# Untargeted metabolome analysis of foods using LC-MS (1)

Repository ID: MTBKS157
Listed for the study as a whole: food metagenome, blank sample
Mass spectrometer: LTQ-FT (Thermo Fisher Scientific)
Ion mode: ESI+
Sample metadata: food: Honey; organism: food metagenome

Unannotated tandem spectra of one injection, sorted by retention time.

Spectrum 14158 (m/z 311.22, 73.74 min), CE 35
Peak m/z,Int.
149.0404,0.02
167.1434,0.03
181.1423,0.03
208.8552,0.04
220.1175,0.03
251.2626,0.13
267.0630,0.04
275.2834,0.18
293.1677,1.00

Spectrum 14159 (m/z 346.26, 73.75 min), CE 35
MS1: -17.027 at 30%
Peak m/z,Int.
175.1676,0.37
203.0150,0.41
223.1211,0.35
232.2553,0.26
233.1314,0.49
235.2861,0.23
237.2278,0.63
253.2647,0.47
296.8857,0.74
310.3547,0.26
318.3698,1.00
327.9862,0.50

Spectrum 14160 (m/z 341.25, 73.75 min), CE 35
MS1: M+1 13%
Peak m/z,Int.
151.0459,0.02
196.8921,0.03
223.1131,0.03
245.2904,0.03
247.3095,0.03
263.3284,0.02
305.2255,0.02
313.2262,0.02
323.2575,1.00

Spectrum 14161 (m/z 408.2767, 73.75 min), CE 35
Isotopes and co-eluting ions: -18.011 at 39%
Peak m/z,Int.
171.1413,0.11
277.3317,0.24
318.8471,0.63
325.3327,0.18
349.1157,0.24
371.8959,0.48
390.2817,1.00

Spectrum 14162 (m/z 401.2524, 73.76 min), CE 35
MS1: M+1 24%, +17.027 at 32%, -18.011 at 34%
Peak m/z,Int.
183.1275,0.07
204.9586,0.09
257.9230,0.18
261.0925,0.27
308.1830,0.04
321.3923,0.14
348.1792,0.07
353.2266,0.18
354.0792,0.20
384.1273,1.00
385.3630,0.36

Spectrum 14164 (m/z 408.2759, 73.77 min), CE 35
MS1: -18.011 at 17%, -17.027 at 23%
Peak m/z,Int.
134.8761,0.08
162.0627,0.22
210.1370,0.60
212.9279,0.29
223.0409,0.16
235.9315,0.13
243.1837,0.21
246.1758,0.38
289.1107,0.60
311.0291,0.41
318.8829,0.08
339.2144,0.19
355.1349,0.14
363.1899,0.25
364.1335,0.15
372.1700,0.13
374.2847,0.23
390.2906,1.00

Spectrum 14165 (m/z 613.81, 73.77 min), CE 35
Peak m/z,Int.
323.3314,0.35
331.0210,1.00
341.3983,0.31
348.1507,0.28
357.3077,0.22
395.1949,0.21
452.3508,0.78
553.2453,0.57
554.5691,0.67
555.7822,0.14
568.3106,0.30
570.1138,0.87
573.0865,0.35
575.9861,0.24
576.9128,0.51
580.8038,0.85
595.5129,0.78
605.1343,0.49

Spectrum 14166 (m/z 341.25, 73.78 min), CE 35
Peak m/z,Int.
120.9936,0.03
157.0230,0.04
163.1745,0.04
205.0457,0.02
247.2621,0.04
305.2548,0.07
323.2449,1.00
332.0888,0.02

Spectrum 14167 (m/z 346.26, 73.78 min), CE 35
Peak m/z,Int.
146.9353,0.23
163.0717,0.16
173.0454,0.09
198.9539,0.25
209.2223,0.54
211.0067,0.23
217.1682,0.13
225.1906,0.17
239.0848,0.57
245.1703,0.14
255.1196,0.19
260.3137,0.13
272.2971,0.13
275.3179,0.48
318.0369,0.10
328.1934,1.00
329.0576,0.62
332.1170,0.14

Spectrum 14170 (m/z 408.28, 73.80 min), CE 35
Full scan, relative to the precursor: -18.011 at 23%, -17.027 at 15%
Peak m/z,Int.
145.1375,0.30
152.9019,0.13
194.2022,0.19
245.0624,0.24
248.1409,0.09
255.0662,0.30
269.2272,0.15
278.1188,0.20
289.1448,0.57
299.1544,0.33
339.0181,0.19
343.0860,0.16
348.3625,0.15
355.3990,0.27
359.0034,0.15
373.4178,0.18
390.4184,1.00
391.4427,0.15

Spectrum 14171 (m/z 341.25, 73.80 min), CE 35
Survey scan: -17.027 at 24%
Peak m/z,Int.
142.9658,0.02
148.8966,0.02
163.1703,0.02
186.9908,0.02
191.2303,0.03
205.1889,0.03
210.9319,0.02
212.8510,0.02
230.1435,0.03
247.0967,0.09
271.1642,0.05
297.1648,0.03
305.0253,0.03
323.3417,1.00

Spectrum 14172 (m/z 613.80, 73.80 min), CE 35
Peak m/z,Int.
227.9501,0.17
262.1080,0.21
283.9544,0.23
381.1353,0.11
384.9150,0.10
423.4714,0.45
443.1878,0.28
553.7754,0.26
581.5656,1.00
596.3923,0.24

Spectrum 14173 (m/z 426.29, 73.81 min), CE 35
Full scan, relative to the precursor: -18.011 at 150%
Peak m/z,Int.
191.1612,0.06
214.1551,0.11
223.0180,0.09
253.0054,0.10
318.1271,0.07
336.3365,0.29
357.7723,0.20
367.1395,0.08
375.1617,0.10
376.0914,0.17
377.2136,0.09
380.7965,0.26
390.3259,0.11
391.3216,0.17
394.1734,0.08
396.1043,0.07
408.2654,1.00
409.1179,0.08

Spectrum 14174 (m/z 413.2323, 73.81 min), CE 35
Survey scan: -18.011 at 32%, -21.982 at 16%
Peak m/z,Int.
209.0899,0.11
213.1432,0.06
227.2328,0.10
242.9411,0.09
265.2382,0.11
266.9660,0.05
269.2575,0.09
271.2325,0.10
283.1868,0.15
297.9739,0.09
299.2846,0.07
301.3619,0.07
314.2342,0.05
322.1088,0.08
361.0051,0.10
372.0772,0.06
377.1170,0.07
395.2455,1.00

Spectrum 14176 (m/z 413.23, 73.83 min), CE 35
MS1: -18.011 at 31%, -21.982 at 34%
Peak m/z,Int.
254.9904,0.15
263.1212,0.07
265.2298,0.09
269.2116,0.12
271.2110,0.14
285.1754,0.12
296.0564,0.08
299.0309,0.11
307.3293,0.05
311.2570,0.12
324.6879,0.08
339.0430,0.10
341.3514,0.06
353.3823,0.16
354.1254,0.06
366.6791,0.07
395.2133,1.00
396.3723,0.09

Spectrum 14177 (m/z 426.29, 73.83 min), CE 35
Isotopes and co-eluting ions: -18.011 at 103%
Peak m/z,Int.
139.0927,0.10
146.9856,0.04
172.1746,0.04
185.8011,0.07
209.2405,0.06
245.0327,0.03
254.0573,0.05
283.2079,0.07
331.2275,0.12
334.1743,0.07
337.2524,0.05
341.9912,0.06
345.1461,0.13
365.3976,0.04
367.3851,0.05
374.1739,0.10
399.0196,0.10
408.2365,1.00

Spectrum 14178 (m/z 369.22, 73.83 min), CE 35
Peak m/z,Int.
211.1441,0.08
219.0234,0.07
221.0535,0.10
239.2044,0.17
241.2165,0.08
249.1133,0.12
253.2035,0.09
263.1668,0.11
267.1884,0.33
281.2021,0.45
283.3489,0.08
295.2881,0.10
297.2992,0.12
309.3380,0.09
313.2419,0.07
323.1724,0.19
327.3969,0.13
351.1920,1.00

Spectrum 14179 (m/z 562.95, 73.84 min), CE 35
Peak m/z,Int.
237.0914,0.10
265.2512,0.11
282.9390,0.27
306.9621,0.27
332.2609,0.19
352.3338,0.17
394.3082,0.10
394.9938,0.41
442.1116,0.13
442.8078,0.07
443.6870,0.12
457.6800,0.11
462.1967,0.36
503.1375,0.38
544.8806,1.00
545.8034,0.31

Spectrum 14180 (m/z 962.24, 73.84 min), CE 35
Peak m/z,Int.
304.1576,0.35
310.9309,0.52
560.0778,0.73
569.6799,0.96
643.3849,0.48
804.5663,1.00

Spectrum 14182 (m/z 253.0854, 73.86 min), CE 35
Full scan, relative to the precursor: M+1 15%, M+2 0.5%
Peak m/z,Int.
103.0525,0.03
123.0198,0.03
129.0968,0.02
151.0026,1.00
151.9652,0.13
152.9219,0.03
161.1055,0.02
185.0360,0.02
193.0235,0.04
194.9058,0.03
198.9044,0.03
225.2507,0.14
238.1082,0.18

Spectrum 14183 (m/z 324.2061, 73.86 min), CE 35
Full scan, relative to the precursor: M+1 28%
Peak m/z,Int.
212.0796,0.02
268.2534,1.00
306.2123,0.03

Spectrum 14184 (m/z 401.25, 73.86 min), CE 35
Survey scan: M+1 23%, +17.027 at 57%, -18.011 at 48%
Peak m/z,Int.
160.1036,0.07
253.3140,0.16
256.3029,0.04
258.8309,0.06
261.0950,0.15
285.0010,0.21
299.0300,0.11
302.2346,0.12
307.2427,0.06
311.2342,0.45
313.1770,0.11
314.8458,0.08
341.1839,0.19
364.9431,0.06
370.4437,0.13
383.2500,1.00
385.3686,0.12
392.2786,0.05

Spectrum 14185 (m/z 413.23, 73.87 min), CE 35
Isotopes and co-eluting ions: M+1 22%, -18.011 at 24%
Peak m/z,Int.
208.9365,0.08
213.1761,0.13
237.1935,0.07
255.2190,0.09
257.2472,0.18
265.3336,0.13
269.1294,0.15
285.1521,0.18
291.1804,0.07
297.2683,0.11
299.2590,0.16
301.1428,0.09
313.1020,0.09
319.3666,0.23
339.2879,0.09
377.2588,0.09
394.3354,0.14
395.3553,1.00

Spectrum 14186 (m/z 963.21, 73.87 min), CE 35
Peak m/z,Int.
401.2485,0.03
403.9208,0.05
591.1629,0.05
604.9532,0.10
711.4045,0.06
713.3171,0.42
832.4427,0.06
866.1838,0.05
926.9041,0.29
928.9727,0.08
932.9395,1.00
941.0983,0.10

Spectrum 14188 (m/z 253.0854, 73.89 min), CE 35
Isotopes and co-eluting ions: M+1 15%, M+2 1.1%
Peak m/z,Int.
128.9589,0.06
130.1582,0.02
151.0697,1.00
152.0816,0.03
154.8080,0.02
167.1359,0.02
169.9863,0.03
189.1868,0.03
197.2478,0.07
198.1298,0.02
216.9019,0.05
225.0149,0.03
226.0737,0.03
235.1691,0.06
238.1543,0.10
239.1344,0.06

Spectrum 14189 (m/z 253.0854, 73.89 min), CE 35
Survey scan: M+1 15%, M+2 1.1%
Peak m/z,Int.
102.9016,0.06
106.9435,0.03
109.8687,0.08
134.9183,0.05
150.9782,1.00
152.0189,0.41
154.0296,0.05
155.0952,0.04
197.2111,0.07
210.1515,0.06
217.9160,0.04
225.0681,0.08
226.2399,0.19
239.0278,0.16

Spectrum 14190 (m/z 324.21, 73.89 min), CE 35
Peak m/z,Int.
268.2291,1.00

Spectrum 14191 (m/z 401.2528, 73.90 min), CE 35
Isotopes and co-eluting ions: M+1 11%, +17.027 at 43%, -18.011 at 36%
Peak m/z,Int.
141.0937,0.04
150.9788,0.04
179.0808,0.05
221.0243,0.09
238.9145,0.04
253.2461,0.03
267.2828,0.13
269.9639,0.03
276.2370,0.08
285.1412,0.07
298.0254,0.04
323.1617,0.04
327.1891,0.12
364.9551,0.11
373.0753,0.06
383.2086,1.00
384.2199,0.08
392.0528,0.16

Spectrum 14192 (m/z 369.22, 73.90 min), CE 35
Peak m/z,Int.
178.9179,0.14
181.1405,0.21
195.1548,0.25
211.1403,0.23
239.2780,0.22
245.2097,0.11
249.1674,0.20
263.3002,0.20
267.1734,0.30
281.2727,0.80
289.0293,0.09
295.2214,0.57
310.7253,0.11
328.2275,0.10
333.2854,0.15
337.2618,0.10
351.2326,1.00
360.1029,0.12

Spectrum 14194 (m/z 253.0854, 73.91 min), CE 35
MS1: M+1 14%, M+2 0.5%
Peak m/z,Int.
103.0086,0.04
106.9076,0.03
128.9825,0.04
150.9767,1.00
151.9919,0.07
168.8478,0.03
179.1408,0.03
189.1465,0.04
197.2213,0.08
199.0774,0.04
217.0500,0.04
225.1126,0.13
235.2357,0.13
237.0148,0.03
238.0935,0.14

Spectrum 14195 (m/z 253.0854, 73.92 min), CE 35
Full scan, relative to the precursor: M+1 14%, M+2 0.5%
Peak m/z,Int.
108.8664,0.07
128.9498,0.09
130.1297,0.09
132.0912,0.03
151.1003,1.00
152.0252,0.57
153.0027,0.36
176.2166,0.04
177.0207,0.11
180.2025,0.05
183.0641,0.16
199.0010,0.06
200.0755,0.14
226.2478,0.14
235.9763,0.42
238.0620,0.13
239.1900,0.14
245.0779,0.07

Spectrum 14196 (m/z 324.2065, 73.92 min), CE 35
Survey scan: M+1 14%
Peak m/z,Int.
268.2463,1.00

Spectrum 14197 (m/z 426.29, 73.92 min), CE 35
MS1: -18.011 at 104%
Peak m/z,Int.
131.0724,0.17
147.0122,0.18
168.0678,0.12
183.1794,0.06
186.8488,0.07
211.1635,0.12
281.3131,0.08
299.2674,0.06
326.2279,0.13
344.2703,0.11
366.0812,0.07
367.6924,0.15
383.2303,0.22
384.9679,0.11
391.3684,0.09
396.1179,0.23
408.2034,1.00
409.6615,0.13

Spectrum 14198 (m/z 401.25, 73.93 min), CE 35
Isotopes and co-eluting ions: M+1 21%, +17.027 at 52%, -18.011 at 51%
Peak m/z,Int.
221.1667,0.16
239.1181,0.18
295.1864,0.11
311.0553,0.18
313.2971,0.25
331.2585,0.11
340.9651,0.59
350.6983,0.28
373.1723,0.07
383.3061,1.00
384.1610,0.25

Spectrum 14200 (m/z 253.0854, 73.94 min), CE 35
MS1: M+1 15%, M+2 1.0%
Peak m/z,Int.
77.0609,0.01
128.9863,0.03
150.9428,0.17
152.0338,0.06
152.9669,0.01
162.1956,0.01
166.9475,0.01
182.1654,0.01
185.0376,0.01
194.1543,0.01
197.0904,0.01
198.2276,0.01
225.1452,0.02
225.9410,0.01
235.9028,0.01
238.1622,0.03
239.1618,0.02
253.0843,1.00

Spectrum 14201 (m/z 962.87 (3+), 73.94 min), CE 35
Peak m/z,Int.
1882.2623,0.04
1890.6350,0.07
1928.8339,0.34
1932.7469,0.04
1946.5040,0.34
1958.5277,0.22
1965.0696,0.08
1974.5959,0.09
1978.4905,1.00
1980.2135,0.32
1981.0768,0.05
1982.7716,0.03
1983.8634,0.04
1984.7185,0.17
1991.8480,0.13
1994.7687,0.04
1998.4807,0.09
1999.4869,0.09

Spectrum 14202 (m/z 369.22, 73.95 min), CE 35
Peak m/z,Int.
193.2175,0.15
207.0968,0.14
223.1393,0.11
239.0054,0.09
240.8865,0.10
249.0103,0.10
263.3015,0.11
267.0821,0.35
281.1938,0.81
283.3104,0.19
291.2410,0.11
295.1819,0.10
309.1550,0.24
323.1478,0.24
333.2171,0.11
335.3084,0.17
351.2283,1.00
360.3093,0.09

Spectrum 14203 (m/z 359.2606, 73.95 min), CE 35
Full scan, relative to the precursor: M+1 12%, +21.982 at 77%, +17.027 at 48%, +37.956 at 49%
Peak m/z,Int.
135.1553,0.02
172.9287,0.03
177.1489,0.03
186.9206,0.04
193.2356,0.03
204.7578,0.03
205.8915,0.03
239.2787,0.03
247.1660,0.06
296.1041,0.05
310.3867,0.04
315.2569,0.07
323.3516,0.12
324.1819,0.04
329.0938,0.05
330.1791,0.05
341.2182,1.00
342.3348,0.15

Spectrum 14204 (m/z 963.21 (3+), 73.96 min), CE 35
Peak m/z,Int.
932.9501,0.06
1921.1573,0.04
1930.8656,0.07
1946.4060,0.05
1963.1599,0.06
1965.2809,0.14
1973.0719,0.30
1976.9781,0.04
1979.3527,0.08
1982.5294,0.06
1984.6541,0.10
1987.1613,0.16
1991.2999,1.00
1992.1403,0.05
1996.5007,0.09
1997.1996,0.07
1998.7667,0.05
1999.5178,0.04

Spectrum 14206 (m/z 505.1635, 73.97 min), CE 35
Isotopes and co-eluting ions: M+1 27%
Peak m/z,Int.
149.1377,0.12
189.2342,0.04
237.1457,0.04
253.1671,0.32
284.1877,0.07
291.2305,0.05
308.9205,0.08
380.3369,0.09
383.2489,0.09
385.9678,0.08
401.2423,0.12
404.2844,0.20
413.7843,0.18
415.0092,0.16
469.1835,0.08
485.9515,0.04
487.0934,1.00
488.4614,0.08

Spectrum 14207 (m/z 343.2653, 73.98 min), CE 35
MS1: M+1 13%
Peak m/z,Int.
307.2484,0.05
325.3401,1.00

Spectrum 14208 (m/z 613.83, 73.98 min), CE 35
Peak m/z,Int.
307.2625,0.14
312.3239,0.17
361.4330,0.19
443.3807,1.00
464.3243,0.25
472.0959,0.10
483.4431,0.25
529.7386,0.18
544.2627,0.28
549.8714,0.18
551.6453,0.20
555.4454,0.31
567.6390,0.35
570.5341,0.15
577.7933,0.59
584.3734,0.28
595.3043,0.19
596.4858,0.17

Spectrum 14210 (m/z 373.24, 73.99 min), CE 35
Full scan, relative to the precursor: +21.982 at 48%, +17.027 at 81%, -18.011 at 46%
Peak m/z,Int.
179.2225,0.05
192.0340,0.09
211.1237,0.14
226.0679,0.05
256.2733,0.07
265.1718,0.06
283.1584,0.35
284.9411,0.07
295.2924,0.08
311.8762,0.08
319.1755,0.11
327.0788,0.10
327.9996,0.07
330.3516,0.09
332.0240,0.11
337.3576,0.17
355.2892,1.00
364.1172,0.15

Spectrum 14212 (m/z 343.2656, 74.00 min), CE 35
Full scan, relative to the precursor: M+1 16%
Peak m/z,Int.
307.3237,0.04
325.2491,1.00

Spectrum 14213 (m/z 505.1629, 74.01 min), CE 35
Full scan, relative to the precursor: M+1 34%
Peak m/z,Int.
233.0808,0.24
253.2775,0.42
317.1478,0.10
433.1588,0.19
437.3715,0.13
445.9951,0.22
460.4643,1.00
469.3501,0.56
486.9007,0.60
488.0116,0.59

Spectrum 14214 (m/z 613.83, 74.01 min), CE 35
Peak m/z,Int.
402.9576,0.23
427.4265,0.25
452.3942,0.42
487.3734,0.25
523.7110,0.16
552.4687,0.41
569.3917,1.00
577.4178,0.42
595.1951,0.16
596.4154,0.63
597.4708,0.33

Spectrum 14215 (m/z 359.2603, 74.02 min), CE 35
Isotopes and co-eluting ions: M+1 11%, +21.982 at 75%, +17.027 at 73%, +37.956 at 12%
Peak m/z,Int.
219.1121,0.04
244.8362,0.02
247.2213,0.06
265.2256,0.03
269.0106,0.04
275.3075,0.02
296.3330,0.02
313.2790,0.03
323.1843,0.04
330.1292,0.02
341.2411,1.00

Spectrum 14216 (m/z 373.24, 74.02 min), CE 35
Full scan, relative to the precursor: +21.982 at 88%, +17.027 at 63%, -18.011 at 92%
Peak m/z,Int.
143.1422,0.07
183.0734,0.04
199.0020,0.04
211.2650,0.11
223.2049,0.05
241.1638,0.05
264.9319,0.07
279.3400,0.14
281.2524,0.11
282.9706,0.44
297.3696,0.05
313.3853,0.05
319.3552,0.06
327.8424,0.05
337.2858,0.20
339.1639,0.04
355.2404,1.00
356.2115,0.04

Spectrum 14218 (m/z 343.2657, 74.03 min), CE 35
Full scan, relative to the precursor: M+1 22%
Peak m/z,Int.
135.0249,0.02
174.9088,0.02
247.2557,0.04
307.3501,0.04
325.3299,1.00

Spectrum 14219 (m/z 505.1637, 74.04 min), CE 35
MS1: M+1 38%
Peak m/z,Int.
226.9007,0.14
253.1514,1.00
283.0390,0.10
339.1331,0.10
342.8804,0.17
374.9006,0.09
385.2563,0.29
431.4609,0.18
433.6607,0.15
445.0090,0.19
451.0788,0.14
452.3443,0.10
459.2093,0.42
461.4257,0.12
481.7726,0.10
486.5902,0.42
487.2438,0.51
496.1855,0.40

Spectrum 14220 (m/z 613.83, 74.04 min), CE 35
Peak m/z,Int.
273.2872,0.38
282.1891,0.27
345.1710,0.10
427.8490,0.17
432.2324,0.09
468.5675,0.35
491.4485,0.54
493.1650,1.00
501.4971,0.21
515.4472,0.33
525.3980,0.21
543.9230,0.14
570.1750,0.22
594.9691,0.25
596.0046,0.44

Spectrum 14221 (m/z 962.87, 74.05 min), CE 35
Peak m/z,Int.
725.6403,1.00
764.7654,0.37
914.8077,0.59
927.2990,0.20

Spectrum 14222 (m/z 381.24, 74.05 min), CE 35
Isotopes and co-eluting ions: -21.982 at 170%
Peak m/z,Int.
228.7970,0.09
267.0406,0.07
323.0952,0.04
335.3056,0.03
351.1324,0.03
363.2493,1.00
364.2648,0.19

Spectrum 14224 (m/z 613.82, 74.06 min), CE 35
Peak m/z,Int.
253.1630,1.00
398.3073,0.21
416.1680,0.27
461.4755,0.25
523.2236,0.38
553.1208,0.64
559.3325,0.67
567.2092,0.31
571.5775,0.28
596.7516,0.11

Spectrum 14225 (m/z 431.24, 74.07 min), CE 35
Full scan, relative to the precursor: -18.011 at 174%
Peak m/z,Int.
170.9972,0.13
230.8223,0.12
245.1585,0.23
273.1815,0.15
279.1629,0.26
301.2373,0.35
306.0547,0.13
313.2979,0.25
315.1384,0.34
329.2731,0.12
341.1019,0.33
343.2295,0.25
357.3840,0.16
397.2486,0.71
399.3465,0.24
408.4634,0.29
412.9951,1.00
428.8251,0.14

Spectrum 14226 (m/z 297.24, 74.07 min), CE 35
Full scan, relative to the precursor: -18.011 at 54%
Peak m/z,Int.
122.9581,0.12
135.0283,0.03
146.9510,0.10
151.1873,0.02
196.9877,0.07
201.0151,0.09
203.0724,0.04
209.1407,0.06
225.1529,0.07
229.2387,0.06
238.9820,0.20
241.0421,0.02
243.0520,0.08
260.8490,0.15
266.0037,0.03
275.1921,0.07
279.2558,1.00
287.9859,0.30

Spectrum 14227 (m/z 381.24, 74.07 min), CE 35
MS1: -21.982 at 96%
Peak m/z,Int.
181.0277,0.03
194.2182,0.03
200.1253,0.07
208.9971,0.04
219.1468,0.29
223.1910,0.03
229.1040,0.18
237.1821,0.05
239.0292,0.04
253.2101,0.10
255.2728,0.04
261.7267,0.15
279.2628,0.12
328.0610,0.02
334.7191,0.16
337.1367,0.04
363.1560,1.00
363.7672,0.03

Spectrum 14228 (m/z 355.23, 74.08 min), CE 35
Peak m/z,Int.
128.0612,0.02
141.0571,0.04
243.2701,0.02
285.3039,0.04
313.9731,0.25
320.1092,0.02
337.2864,1.00
345.6712,0.15

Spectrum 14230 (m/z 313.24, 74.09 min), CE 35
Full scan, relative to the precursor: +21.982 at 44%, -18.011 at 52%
Peak m/z,Int.
168.8575,0.03
180.9529,0.04
198.9927,0.03
213.8237,0.02
227.1193,0.05
237.1534,0.04
239.1900,0.04
246.9699,0.03
259.1399,0.03
267.0331,0.03
277.3201,0.34
292.2342,0.03
295.1849,1.00
304.1373,0.04
304.9191,0.03

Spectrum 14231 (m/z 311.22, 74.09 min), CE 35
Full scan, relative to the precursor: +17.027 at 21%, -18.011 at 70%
Peak m/z,Int.
148.8548,0.02
179.0655,0.02
184.9228,0.05
202.7799,0.03
209.1683,0.03
211.1133,0.04
220.9691,0.02
223.1751,0.02
224.8095,0.04
239.1273,0.03
241.1374,0.02
247.0270,0.04
253.0519,0.07
265.0305,0.04
275.2937,0.23
293.1865,1.00

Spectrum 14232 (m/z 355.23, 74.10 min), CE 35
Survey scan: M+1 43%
Peak m/z,Int.
225.1497,0.03
243.2277,0.04
281.1227,0.03
311.3759,0.02
313.7096,0.20
321.3994,0.02
337.2522,1.00
338.2788,0.04

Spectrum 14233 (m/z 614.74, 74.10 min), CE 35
Peak m/z,Int.
248.3047,0.21
277.7739,0.38
430.3197,0.24
435.3293,0.34
443.3495,1.00
453.1246,0.20
482.8798,0.25
494.2222,0.33
524.4129,0.42
529.4822,0.27
536.5430,0.17
555.1736,0.12
569.3765,0.24
571.5496,0.28
578.4151,0.12
579.0485,0.20
596.3462,0.24
597.4808,0.14

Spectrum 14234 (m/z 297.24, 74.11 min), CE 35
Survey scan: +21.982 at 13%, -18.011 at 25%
Peak m/z,Int.
135.0973,0.05
151.1414,0.03
174.9849,0.03
197.1957,0.04
199.1157,0.03
209.1566,0.03
221.1910,0.04
223.2279,0.04
226.2090,0.03
239.2704,0.14
243.3021,0.12
251.2427,0.04
253.0393,0.05
261.3247,0.05
265.1079,0.03
279.2734,1.00
287.6861,0.08
288.3206,0.05

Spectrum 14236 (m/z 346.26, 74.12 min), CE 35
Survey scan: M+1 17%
Peak m/z,Int.
134.9994,0.24
171.1721,0.15
183.1151,0.35
198.9484,0.20
241.0349,0.28
251.1994,0.15
264.9302,0.20
274.0961,0.16
275.2232,1.00
293.2119,0.36
297.2195,0.44
310.0622,0.17
311.1248,0.45
315.2788,0.23
318.2771,0.25
328.1357,0.54
329.0359,0.22
331.9666,0.51

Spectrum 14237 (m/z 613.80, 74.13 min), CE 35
Peak m/z,Int.
361.2685,0.35
363.3823,0.18
375.4120,0.26
407.7842,0.13
428.1709,0.33
433.2164,0.14
441.8364,0.36
443.1541,0.58
457.3828,0.18
483.2020,0.17
483.8640,0.20
566.0015,0.17
567.6331,0.31
581.8078,0.56
590.5844,0.31
595.4913,1.00
596.3829,0.69
599.8635,0.27

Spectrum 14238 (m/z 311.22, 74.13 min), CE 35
Peak m/z,Int.
149.1228,0.02
185.0833,0.04
223.0987,0.07
233.1532,0.04
237.1595,0.04
251.2694,0.04
282.9516,0.04
293.2835,1.00
302.3547,0.06

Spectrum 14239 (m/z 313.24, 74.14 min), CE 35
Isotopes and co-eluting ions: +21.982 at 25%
Peak m/z,Int.
161.1826,0.02
168.9927,0.02
198.8944,0.04
205.0376,0.03
227.1255,0.06
228.9104,0.02
237.2556,0.03
240.9119,0.03
253.3143,0.04
254.9450,0.03
259.0692,0.04
277.2379,0.48
277.8433,0.05
295.2291,1.00
304.3077,0.08

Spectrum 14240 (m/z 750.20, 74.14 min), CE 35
Peak m/z,Int.
348.0524,0.23
547.2311,0.34
731.4969,0.78
736.1281,1.00

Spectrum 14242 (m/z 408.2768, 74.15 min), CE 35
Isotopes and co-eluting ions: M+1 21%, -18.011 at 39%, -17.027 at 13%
Peak m/z,Int.
139.1084,0.10
187.1754,0.13
195.1070,0.06
241.0608,0.27
256.1726,0.05
265.2272,0.05
289.0984,0.05
308.3344,0.10
318.2117,0.18
335.3937,0.06
337.3569,0.09
355.1033,0.22
362.3011,0.24
363.1215,0.06
381.2095,0.08
390.3269,1.00
391.3706,0.28
399.3794,0.13

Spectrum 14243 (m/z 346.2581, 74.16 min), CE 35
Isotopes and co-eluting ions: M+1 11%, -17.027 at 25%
Peak m/z,Int.
155.1094,0.08
165.1495,0.05
168.1717,0.07
169.0128,0.12
193.1442,0.08
195.1521,0.05
229.8312,0.07
247.2237,0.06
253.1891,0.08
256.2221,0.08
261.2867,0.06
279.0225,0.14
293.2926,0.24
296.8145,0.06
310.1178,0.12
311.0317,0.21
328.3722,1.00
329.3459,0.17

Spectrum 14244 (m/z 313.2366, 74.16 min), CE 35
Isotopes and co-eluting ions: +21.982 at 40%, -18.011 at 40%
Peak m/z,Int.
209.1083,0.05
216.7903,0.02
226.9546,0.09
259.1799,0.07
267.7419,0.03
268.9709,0.03
277.3176,0.24
295.1682,1.00
303.9002,0.03

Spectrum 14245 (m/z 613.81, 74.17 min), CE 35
Peak m/z,Int.
209.0710,0.23
210.0889,0.40
243.0805,0.34
284.9764,0.27
287.1919,0.49
408.3502,0.53
493.1689,0.70
503.3701,0.22
507.8173,0.75
530.4530,0.18
551.5580,0.40
555.9474,0.33
567.7134,0.41
568.3688,0.29
577.9632,0.68
593.5117,0.32
595.3401,1.00
596.2429,0.24

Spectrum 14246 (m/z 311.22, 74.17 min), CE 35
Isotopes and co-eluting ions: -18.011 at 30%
Peak m/z,Int.
92.9370,0.02
181.0507,0.03
183.1013,0.03
185.0081,0.03
197.0507,0.05
213.2245,0.02
221.2325,0.02
223.0577,0.04
251.0964,0.06
252.7164,0.06
255.1506,0.02
257.0536,0.04
265.2275,0.04
270.1987,0.06
275.2142,0.09
283.3383,0.03
290.0770,0.03
293.2732,1.00

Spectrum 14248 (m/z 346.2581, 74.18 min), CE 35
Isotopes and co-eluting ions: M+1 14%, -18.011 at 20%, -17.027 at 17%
Peak m/z,Int.
151.0113,0.24
197.0250,0.08
199.1857,0.08
206.9318,0.10
212.8808,0.14
223.2639,0.31
234.9973,0.11
240.9781,0.19
245.8700,0.08
248.9286,0.14
257.2173,0.25
275.1638,0.31
293.1719,0.24
302.8486,0.09
310.1659,0.25
311.1359,0.11
328.0914,1.00
329.0200,0.13
